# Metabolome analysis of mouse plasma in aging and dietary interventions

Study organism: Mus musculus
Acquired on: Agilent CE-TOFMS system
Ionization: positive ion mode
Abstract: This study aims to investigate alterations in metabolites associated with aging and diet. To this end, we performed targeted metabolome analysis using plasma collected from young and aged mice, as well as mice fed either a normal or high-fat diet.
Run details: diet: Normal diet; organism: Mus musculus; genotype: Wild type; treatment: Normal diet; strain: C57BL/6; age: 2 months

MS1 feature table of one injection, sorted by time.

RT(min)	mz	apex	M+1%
3.80	66.277	7.0e3	-
3.80	267.229	2.9e3	-
3.81	67.597	2.2e3	-
3.82	457.346	2.8e3	-
3.85	165.063	6.1e3	-
3.85	66.742	3.9e3	-
3.85	117.010	2.6e3	-
3.86	135.024	3.2e3	-
3.88	84.959	2.5e3	-
3.92	66.573	4.7e3	-
3.93	429.320	2.3e3	-
3.94	162.991	3.9e3	-
3.94	64.900	2.4e3	-
3.96	116.997	4.8e3	-
3.97	67.323	2.6e3	-
3.97	67.616	2.2e3	-
4.00	66.503	5.2e3	-
4.00	66.559	4.7e3	-
4.01	197.229	2.3e3	-
4.01	101.009	2.3e3	-
4.02	67.186	3.3e3	-
4.03	165.063	6.7e3	-
4.03	66.757	4.0e3	-
4.03	117.010	2.7e3	-
4.03	84.963	2.2e3	-
4.04	66.686	4.1e3	-
4.04	66.822	3.6e3	-
4.04	67.247	2.7e3	-
4.05	107.073	3.8e3	14
4.07	66.663	4.1e3	-
4.07	122.059	2.2e3	-
4.08	65.972	8.9e3	-
4.08	297.246	2.6e3	-
4.10	162.995	3.7e3	-
4.10	83.149	2.5e3	-
4.11	84.959	2.3e3	-
4.12	66.568	4.7e3	-
4.13	197.224	2.2e3	-
4.14	97.172	4.6e3	-
4.14	135.024	3.1e3	-
4.15	116.986	4.2e3	-
4.15	68.074	2.5e3	-
4.16	66.024	8.5e3	-
4.18	116.996	4.6e3	-
4.18	457.353	2.7e3	-
4.23	67.276	2.7e3	-
4.23	64.896	2.2e3	-
4.24	67.471	2.4e3	-
4.25	129.033	8.3e3	-
4.28	385.291	3.0e3	-
4.31	66.427	5.7e3	-
4.31	68.020	4.2e3	-
4.31	297.246	2.3e3	-
4.32	83.149	2.5e3	-
4.32	64.928	2.4e3	-
4.33	117.010	2.5e3	-
4.34	68.997	5.9e3	-
4.34	197.229	2.3e3	-
4.35	66.230	8.0e3	-
4.35	129.029	7.9e3	-
4.35	67.370	2.4e3	-
4.37	297.239	2.8e3	-
4.38	97.203	2.3e3	-
4.42	66.024	8.6e3	-
4.42	66.390	5.8e3	-
4.42	66.804	3.7e3	-
4.43	165.059	6.3e3	-
4.43	457.346	2.7e3	-
4.43	67.636	2.3e3	-
4.44	457.353	2.8e3	-
4.45	65.968	8.6e3	-
4.45	67.276	2.5e3	-
4.45	87.081	2.4e3	-
4.46	66.728	3.9e3	-
4.46	117.006	2.9e3	-
4.47	51.106	2.3e3	-
4.51	107.069	3.6e3	-
4.52	66.315	6.7e3	-
4.53	425.213	7.2e3	-
4.53	68.072	2.6e3	-
4.56	65.949	8.9e3	-
4.56	117.009	2.8e3	-
4.56	101.009	2.2e3	-
4.57	153.036	6.7e3	-
4.57	66.371	6.0e3	-
4.57	162.991	3.4e3	-
4.57	135.024	3.1e3	-
4.57	267.235	2.2e3	-
4.60	64.016	3.4e3	-
4.61	97.172	4.5e3	-
4.61	83.150	2.8e3	-
4.62	66.249	7.6e3	-
4.64	66.785	3.7e3	-
4.64	135.028	3.3e3	-
4.64	64.956	2.2e3	-
4.66	66.550	4.8e3	-
4.67	377.323	2.7e3	-
4.68	134.039	2.8e3	-
4.70	153.031	7.5e3	-
4.71	165.063	6.8e3	20
